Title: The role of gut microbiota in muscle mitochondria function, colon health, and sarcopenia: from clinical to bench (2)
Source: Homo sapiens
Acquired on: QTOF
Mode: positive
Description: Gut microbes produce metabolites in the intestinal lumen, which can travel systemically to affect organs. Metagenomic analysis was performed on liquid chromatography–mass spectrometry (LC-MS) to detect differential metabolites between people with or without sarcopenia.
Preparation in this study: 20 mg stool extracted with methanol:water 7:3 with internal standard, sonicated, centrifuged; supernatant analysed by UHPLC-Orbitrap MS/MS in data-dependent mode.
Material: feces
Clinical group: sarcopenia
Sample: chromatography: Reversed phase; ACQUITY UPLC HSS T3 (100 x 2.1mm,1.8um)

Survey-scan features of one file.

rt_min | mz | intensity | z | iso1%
0.09 | 130.159 | 3.4e2 | - | -
0.44 | 925.013 | 3.2e2 | - | -
0.61 | 130.159 | 4.1e2 | - | -
0.69 | 300.945 | 1.1e3 | - | -
0.69 | 237.891 | 9.7e2 | - | -
0.69 | 365.859 | 8.2e2 | - | -
0.69 | 189.159 | 5.4e2 | - | -
0.69 | 84.911 | 3.0e2 | - | -
0.69 | 378.926 | 1.1e3 | - | -
0.69 | 496.898 | 1.0e3 | - | -
0.69 | 398.922 | 8.1e2 | - | -
0.69 | 474.904 | 8.0e2 | - | -
0.69 | 377.929 | 7.2e2 | - | -
0.69 | 556.906 | 3.8e2 | - | -
0.70 | 514.870 | 1.0e3 | - | -
0.70 | 432.868 | 1.0e3 | - | -
0.70 | 416.895 | 9.8e2 | - | -
0.70 | 321.001 | 8.7e2 | - | -
0.70 | 594.875 | 8.5e2 | - | -
0.70 | 612.848 | 8.5e2 | - | -
0.70 | 572.882 | 6.4e2 | - | -
0.70 | 403.003 | 6.0e2 | - | -
0.71 | 418.978 | 1.2e3 | - | -
0.71 | 420.976 | 3.5e2 | - | -
0.72 | 408.795 | 9.1e2 | - | -
0.72 | 463.012 | 5.9e2 | - | -
0.73 | 214.841 | 9.3e2 | - | -
0.73 | 225.022 | 8.7e2 | - | -
0.74 | 394.043 | 1.2e3 | - | -
0.74 | 247.084 | 7.3e2 | - | -
0.74 | 257.089 | 6.2e2 | - | -
0.74 | 227.116 | 6.1e2 | - | -
0.74 | 252.015 | 1.3e3 | - | -
0.75 | 223.972 | 6.7e2 | - | -
0.76 | 261.928 | 1.2e3 | - | -
0.76 | 197.990 | 1.2e3 | - | -
0.76 | 165.967 | 8.5e2 | - | -
0.76 | 140.995 | 7.4e2 | - | -
0.76 | 200.068 | 4.7e2 | - | -
0.77 | 359.904 | 5.1e2 | - | -
0.78 | 414.897 | 5.0e2 | - | -
0.79 | 528.846 | 1.4e3 | - | -
0.79 | 626.823 | 1.1e3 | - | -
0.79 | 512.873 | 6.6e2 | - | -
0.79 | 530.845 | 5.8e2 | - | -
0.79 | 430.870 | 5.0e2 | - | -
0.80 | 276.265 | 1.2e3 | - | -
0.80 | 191.983 | 1.2e3 | - | -
0.80 | 184.073 | 1.1e3 | - | -
0.80 | 125.000 | 5.5e2 | - | -
0.80 | 268.231 | 5.1e2 | - | -
0.81 | 201.159 | 6.5e2 | - | -
0.81 | 222.019 | 5.3e2 | - | -
0.81 | 148.132 | 5.2e2 | - | -
0.82 | 261.192 | 9.9e2 | - | -
0.82 | 293.063 | 6.6e2 | - | -
0.82 | 314.075 | 5.5e2 | - | -
0.82 | 171.113 | 3.4e2 | - | -
0.83 | 525.120 | 1.0e3 | - | -
0.83 | 342.139 | 9.8e2 | - | -
0.83 | 319.160 | 9.0e2 | - | -
0.83 | 297.180 | 7.2e2 | - | -
0.83 | 98.097 | 5.0e2 | - | -
0.83 | 123.092 | 5.0e2 | - | -
0.83 | 114.128 | 3.9e2 | - | -
0.83 | 263.196 | 1.2e3 | - | -
0.83 | 276.118 | 1.2e3 | - | -
0.83 | 70.066 | 1.1e3 | - | -
0.83 | 84.045 | 1.1e3 | - | -
0.83 | 83.050 | 8.0e2 | - | -
0.83 | 137.071 | 7.2e2 | - | -
0.83 | 148.060 | 6.9e2 | - | -
0.83 | 255.134 | 5.6e2 | - | -
0.83 | 189.123 | 5.5e2 | - | -
0.83 | 176.164 | 5.4e2 | - | -
0.83 | 149.107 | 4.6e2 | - | -
0.84 | 187.180 | 1.4e3 | - | -
0.84 | 128.107 | 1.2e3 | - | -
0.84 | 203.139 | 8.5e2 | - | -
0.84 | 246.109 | 5.5e2 | - | -
0.85 | 186.087 | 1.3e3 | - | -
0.85 | 260.124 | 7.3e2 | - | -
0.85 | 187.145 | 5.7e2 | - | -
0.85 | 244.129 | 4.2e2 | - | -
0.85 | 229.154 | 3.5e2 | - | -
0.85 | 162.112 | 3.3e2 | - | -
0.85 | 274.140 | 3.0e2 | - | -
0.86 | 437.105 | 1.1e3 | - | -
0.86 | 227.139 | 3.7e2 | - | -
0.87 | 507.110 | 1.0e3 | - | -
0.87 | 103.040 | 6.0e2 | - | -
0.87 | 439.119 | 4.7e2 | - | -
0.88 | 277.068 | 1.3e3 | - | -
0.88 | 347.073 | 9.4e2 | - | -
0.88 | 291.047 | 9.2e2 | - | -
0.88 | 347.094 | 8.7e2 | - | -
0.88 | 279.083 | 6.2e2 | - | -
0.88 | 329.064 | 6.1e2 | - | -
0.88 | 275.053 | 5.7e2 | - | -
0.88 | 349.088 | 5.4e2 | - | -
0.88 | 317.063 | 4.6e2 | - | -
0.88 | 419.094 | 3.7e2 | - | -
0.88 | 329.083 | 3.1e2 | - | -
0.88 | 198.089 | 1.3e3 | - | -
0.88 | 121.501 | 1.2e3 | - | -
0.88 | 129.138 | 1.1e3 | - | -
0.88 | 274.069 | 1.0e3 | - | -
0.88 | 278.054 | 9.3e2 | - | -
0.88 | 145.988 | 8.1e2 | - | -
0.88 | 116.977 | 7.1e2 | - | -
0.88 | 319.000 | 6.6e2 | - | -
0.88 | 397.014 | 6.6e2 | - | -
0.88 | 180.981 | 6.2e2 | - | -
0.88 | 187.113 | 6.0e2 | - | -
0.88 | 334.977 | 5.7e2 | - | -
0.88 | 82.997 | 5.3e2 | - | -
0.88 | 275.073 | 4.4e2 | - | -
0.88 | 112.112 | 4.0e2 | - | -
0.88 | 274.967 | 3.6e2 | - | -
0.88 | 243.017 | 3.3e2 | - | -
0.89 | 258.994 | 1.1e3 | - | -
0.89 | 156.149 | 1.1e3 | - | -
0.89 | 91.005 | 9.6e2 | - | -
0.89 | 333.017 | 6.1e2 | - | -
0.90 | 303.155 | 7.0e2 | - | -
0.90 | 200.175 | 5.9e2 | - | -
0.90 | 129.514 | 5.7e2 | - | -
0.90 | 171.150 | 5.5e2 | - | -
0.90 | 83.493 | 4.3e2 | - | -
0.90 | 74.479 | 3.6e2 | - | -
0.91 | 285.192 | 7.3e2 | - | -
0.92 | 185.140 | 1.4e3 | - | -
0.92 | 229.154 | 6.3e2 | - | -
0.93 | 194.961 | 9.4e2 | - | -
0.93 | 130.012 | 6.6e2 | - | -
0.93 | 223.143 | 4.4e2 | - | -
0.93 | 162.112 | 3.9e2 | - | -
0.93 | 351.975 | 3.3e2 | - | -
0.93 | 152.071 | 6.9e2 | - | -
0.93 | 243.134 | 6.7e2 | - | -
0.93 | 90.507 | 5.8e2 | - | -
0.93 | 74.071 | 5.3e2 | - | -
0.93 | 91.481 | 4.7e2 | - | -
0.93 | 225.124 | 4.6e2 | - | -
0.94 | 123.055 | 1.4e3 | - | -
0.94 | 255.134 | 1.3e3 | - | -
0.94 | 292.956 | 8.3e2 | - | -
0.94 | 114.067 | 7.5e2 | - | -
0.94 | 179.964 | 7.4e2 | - | -
0.94 | 255.098 | 6.2e2 | - | -
0.94 | 138.000 | 5.1e2 | - | -
0.94 | 74.983 | 4.8e2 | - | -
0.94 | 143.118 | 4.4e2 | - | -
0.94 | 335.991 | 3.4e2 | - | -
0.94 | 435.196 | 3.4e2 | - | -
0.94 | 76.076 | 3.1e2 | - | -
0.94 | 176.129 | 3.0e2 | - | -
0.94 | 157.097 | 3.0e2 | - | -
0.95 | 132.138 | 1.4e3 | - | -
0.95 | 159.149 | 1.0e3 | - | -
0.95 | 187.107 | 6.2e2 | - | -
0.95 | 259.139 | 5.4e2 | - | -
0.95 | 241.999 | 4.9e2 | - | -
0.95 | 137.045 | 4.6e2 | - | -
0.95 | 219.133 | 4.5e2 | - | -
0.95 | 230.959 | 4.1e2 | - | -
0.95 | 196.957 | 3.1e2 | - | -
0.95 | 308.974 | 3.0e2 | - | -
0.96 | 287.244 | 1.3e3 | - | -
0.96 | 100.076 | 1.1e3 | - | -
0.96 | 227.138 | 8.6e2 | - | -
0.96 | 186.087 | 8.2e2 | - | -
0.96 | 98.497 | 6.2e2 | - | -
0.96 | 239.139 | 4.6e2 | - | -
0.96 | 122.499 | 4.3e2 | - | -
0.96 | 182.082 | 4.2e2 | - | -
0.96 | 233.149 | 4.2e2 | - | -
0.96 | 214.944 | 4.2e2 | - | -
0.96 | 85.029 | 3.6e2 | - | -
0.96 | 62.991 | 3.1e2 | - | -
0.97 | 170.081 | 9.7e2 | - | -
0.97 | 123.092 | 9.7e2 | - | -
0.97 | 98.993 | 9.1e2 | - | -
0.97 | 329.988 | 9.0e2 | - | -
0.97 | 51.477 | 7.0e2 | - | -
0.97 | 130.050 | 6.2e2 | - | -
0.97 | 135.091 | 5.4e2 | - | -
0.97 | 257.149 | 4.8e2 | - | -
0.97 | 249.979 | 4.2e2 | - | -
0.98 | 61.011 | 1.3e3 | - | -
0.98 | 201.159 | 1.2e3 | - | -
0.98 | 65.994 | 7.7e2 | - | -
0.98 | 171.113 | 7.3e2 | - | -
0.98 | 270.976 | 5.7e2 | - | -
0.98 | 104.070 | 4.0e2 | - | -
0.98 | 134.920 | 3.9e2 | - | -
0.98 | 105.982 | 1.5e3 | - | -
0.98 | 55.055 | 1.2e3 | - | -
0.98 | 144.988 | 1.0e3 | - | -
0.98 | 182.165 | 1.0e3 | - | -
0.98 | 238.082 | 9.3e2 | - | -
0.98 | 83.050 | 7.4e2 | - | -
0.98 | 150.951 | 6.5e2 | - | -
0.98 | 125.071 | 5.3e2 | - | -
0.98 | 98.470 | 4.1e2 | - | -
0.98 | 142.123 | 3.6e2 | - | -
0.99 | 319.259 | 1.1e3 | - | -
0.99 | 154.097 | 1.1e3 | - | -
0.99 | 291.227 | 6.7e2 | - | -
0.99 | 258.108 | 4.2e2 | - | -
0.99 | 102.092 | 4.0e2 | - | -
0.99 | 153.102 | 3.5e2 | - | -
1.00 | 265.111 | 9.8e2 | - | -
1.00 | 122.072 | 8.5e2 | - | -
1.00 | 137.504 | 4.2e2 | - | -
1.00 | 253.972 | 3.2e2 | - | -
1.01 | 78.014 | 4.0e2 | - | -
1.01 | 62.019 | 3.8e2 | - | -
1.02 | 114.128 | 1.1e3 | - | -
1.02 | 117.055 | 5.8e2 | - | -
1.03 | 167.117 | 5.9e2 | - | -
1.03 | 183.113 | 5.6e2 | - | -
1.03 | 94.041 | 3.1e2 | - | -
1.03 | 149.107 | 1.3e3 | - | -
1.03 | 171.149 | 1.2e3 | - | -
1.03 | 209.964 | 8.0e2 | - | -
1.03 | 144.138 | 4.8e2 | - | -
1.04 | 137.071 | 1.3e3 | - | -
1.04 | 176.165 | 9.8e2 | - | -
1.05 | 175.144 | 4.0e2 | - | -
1.06 | 137.107 | 9.1e2 | - | -
1.06 | 99.092 | 4.9e2 | - | -
1.07 | 230.959 | 3.1e2 | - | -
1.08 | 187.144 | 1.3e3 | - | -
1.08 | 189.160 | 3.2e2 | - | -
1.08 | 491.245 | 4.8e2 | - | -
1.09 | 95.061 | 1.2e3 | - | -
1.09 | 100.076 | 4.4e2 | - | -
1.10 | 96.044 | 4.8e2 | - | -
1.11 | 210.113 | 9.0e2 | - | -
1.11 | 207.113 | 5.6e2 | - | -
1.12 | 189.123 | 1.4e3 | - | -
1.12 | 133.032 | 1.2e3 | - | -
1.12 | 104.053 | 8.6e2 | - | -
1.12 | 175.107 | 6.6e2 | - | -
1.12 | 185.129 | 6.2e2 | - | -
1.12 | 241.155 | 6.0e2 | - | -
1.12 | 251.139 | 4.9e2 | - | -
1.12 | 56.050 | 4.8e2 | - | -
1.12 | 108.045 | 4.2e2 | - | -
1.12 | 227.107 | 4.1e2 | - | -
1.12 | 187.108 | 3.3e2 | - | -
1.13 | 116.070 | 1.5e3 | - | -
1.13 | 296.113 | 1.4e3 | - | -
1.13 | 144.102 | 1.2e3 | - | -
1.13 | 315.156 | 1.1e3 | - | -
1.13 | 168.065 | 1.1e3 | - | -
1.13 | 242.104 | 1.1e3 | - | -
1.13 | 212.092 | 1.1e3 | - | -
1.13 | 195.113 | 9.4e2 | - | -
1.13 | 255.133 | 9.1e2 | - | -
1.13 | 399.223 | 8.9e2 | - | -
1.13 | 154.088 | 8.5e2 | - | -
1.13 | 227.139 | 8.5e2 | - | -
1.13 | 427.182 | 8.4e2 | - | -
1.13 | 158.092 | 8.0e2 | - | -
1.13 | 80.050 | 7.9e2 | - | -
1.13 | 112.050 | 7.6e2 | - | -
1.13 | 254.102 | 7.6e2 | - | -
1.13 | 321.201 | 7.6e2 | - | -
1.13 | 270.097 | 7.3e2 | - | -
1.13 | 276.119 | 7.3e2 | - | -
1.13 | 152.057 | 7.1e2 | - | -
1.13 | 214.118 | 6.5e2 | - | -
1.13 | 417.187 | 5.9e2 | - | -
1.13 | 332.180 | 5.9e2 | - | -
1.13 | 201.124 | 5.8e2 | - | -
1.13 | 436.191 | 5.7e2 | - | -
1.13 | 78.034 | 5.7e2 | - | -
1.13 | 190.108 | 5.6e2 | - | -
1.13 | 174.112 | 5.6e2 | - | -
1.13 | 362.171 | 5.5e2 | - | -
1.13 | 225.123 | 5.5e2 | - | -
1.13 | 128.070 | 5.4e2 | - | -
1.13 | 316.152 | 5.3e2 | - | -
1.13 | 306.166 | 5.2e2 | - | -
1.13 | 343.157 | 5.0e2 | - | -
1.13 | 198.076 | 4.8e2 | - | -
1.13 | 196.097 | 4.8e2 | - | -
1.13 | 358.159 | 4.7e2 | - | -
1.13 | 197.128 | 4.6e2 | - | -
1.13 | 271.134 | 4.6e2 | - | -
1.13 | 289.142 | 4.3e2 | - | -
1.13 | 223.107 | 4.0e2 | - | -
1.13 | 292.149 | 4.0e2 | - | -
1.13 | 281.149 | 3.9e2 | - | -
1.13 | 208.097 | 3.8e2 | - | -
1.13 | 299.161 | 3.7e2 | - | -
1.13 | 194.165 | 3.7e2 | - | -
1.13 | 253.154 | 3.5e2 | - | -
1.13 | 389.239 | 3.4e2 | - | -
1.13 | 212.139 | 3.3e2 | - | -
1.13 | 167.082 | 3.1e2 | - | -
1.13 | 325.140 | 2.9e2 | - | -
1.13 | 290.134 | 1.3e3 | - | -
1.13 | 256.125 | 1.3e3 | - | -
1.13 | 308.160 | 1.2e3 | - | -
1.13 | 258.106 | 1.1e3 | - | -
1.13 | 375.188 | 1.1e3 | - | -
1.13 | 273.144 | 1.1e3 | - | -
1.13 | 246.137 | 1.1e3 | - | -
1.13 | 123.044 | 1.1e3 | - | -
1.13 | 239.140 | 1.0e3 | - | -
1.13 | 180.102 | 1.0e3 | - | -
1.13 | 272.118 | 8.2e2 | - | -
1.13 | 231.142 | 7.9e2 | - | -
1.13 | 345.058 | 7.9e2 | - | -
1.13 | 276.155 | 7.6e2 | - | -
1.13 | 282.120 | 7.3e2 | - | -
1.13 | 199.108 | 7.0e2 | - | -
1.13 | 229.118 | 6.6e2 | - | -
1.13 | 188.128 | 6.5e2 | - | -
1.13 | 186.078 | 6.4e2 | - | -
1.13 | 144.065 | 6.4e2 | - | -
1.13 | 253.118 | 6.2e2 | - | -
1.13 | 302.134 | 6.1e2 | - | -
1.13 | 112.087 | 6.0e2 | - | -
1.13 | 304.150 | 5.9e2 | - | -
1.13 | 421.131 | 5.8e2 | - | -
1.13 | 260.123 | 5.8e2 | - | -
1.13 | 243.134 | 5.6e2 | - | -
1.13 | 263.111 | 5.6e2 | - | -
1.13 | 286.138 | 5.4e2 | - | -
1.13 | 361.170 | 5.2e2 | - | -
1.13 | 324.131 | 4.8e2 | - | -
1.13 | 220.119 | 4.8e2 | - | -
1.13 | 390.176 | 4.5e2 | - | -
1.13 | 437.105 | 4.4e2 | - | -
1.13 | 237.123 | 4.3e2 | - | -
1.13 | 190.071 | 4.1e2 | - | -
1.13 | 438.197 | 4.1e2 | - | -
1.13 | 166.087 | 3.9e2 | - | -
1.13 | 344.181 | 3.9e2 | - | -
1.13 | 288.111 | 3.9e2 | - | -
1.13 | 211.113 | 3.9e2 | - | -
1.13 | 194.117 | 3.8e2 | - | -
1.13 | 119.049 | 3.7e2 | - | -
1.13 | 398.193 | 3.4e2 | - | -
1.13 | 83.050 | 3.3e2 | - | -
1.13 | 200.126 | 3.3e2 | - | -
1.13 | 303.157 | 3.2e2 | - | -
1.13 | 94.041 | 3.2e2 | - | -
1.13 | 344.135 | 3.0e2 | - | -
1.13 | 284.119 | 2.8e2 | - | -
1.13 | 295.128 | 2.8e2 | - | -
1.14 | 236.113 | 1.2e3 | - | -
1.14 | 258.144 | 1.2e3 | - | -
1.14 | 329.084 | 1.1e3 | - | -
1.14 | 204.087 | 1.1e3 | - | -
1.14 | 126.066 | 9.1e2 | - | -
1.14 | 130.050 | 8.8e2 | - | -
1.14 | 348.176 | 8.5e2 | - | -
1.14 | 347.094 | 7.8e2 | - | -
1.14 | 256.092 | 7.5e2 | - | -
1.14 | 212.053 | 6.9e2 | - | -
1.14 | 265.113 | 6.7e2 | - | -
1.14 | 167.056 | 6.4e2 | - | -
1.14 | 274.069 | 6.4e2 | - | -
1.14 | 138.054 | 5.6e2 | - | -
1.14 | 277.175 | 5.4e2 | - | -
1.14 | 279.134 | 5.4e2 | - | -
1.14 | 99.043 | 5.2e2 | - | -
1.14 | 416.158 | 5.0e2 | - | -
1.14 | 91.055 | 4.9e2 | - | -
1.14 | 260.197 | 4.5e2 | - | -
1.14 | 152.107 | 4.5e2 | - | -
1.14 | 275.160 | 4.2e2 | - | -
1.14 | 384.223 | 3.9e2 | - | -
1.14 | 371.189 | 3.8e2 | - | -
1.14 | 360.165 | 3.6e2 | - | -
1.14 | 239.103 | 3.5e2 | - | -
1.14 | 181.100 | 3.5e2 | - | -
1.14 | 486.180 | 3.5e2 | - | -
1.14 | 175.144 | 3.3e2 | - | -
1.14 | 333.116 | 3.2e2 | - | -
1.15 | 86.061 | 1.4e3 | - | -
1.15 | 84.045 | 9.9e2 | - | -
1.15 | 342.154 | 9.4e2 | - | -
1.15 | 324.192 | 8.8e2 | - | -
1.15 | 113.034 | 7.5e2 | - | -
1.15 | 491.136 | 6.0e2 | - | -
1.15 | 353.119 | 5.8e2 | - | -
1.15 | 507.109 | 5.8e2 | - | -
1.15 | 288.155 | 5.3e2 | - | -
1.15 | 271.080 | 5.1e2 | - | -
1.15 | 102.055 | 4.8e2 | - | -
1.15 | 236.093 | 4.2e2 | - | -
1.15 | 87.044 | 3.8e2 | - | -
1.15 | 347.073 | 3.8e2 | - | -
1.15 | 228.130 | 3.7e2 | - | -
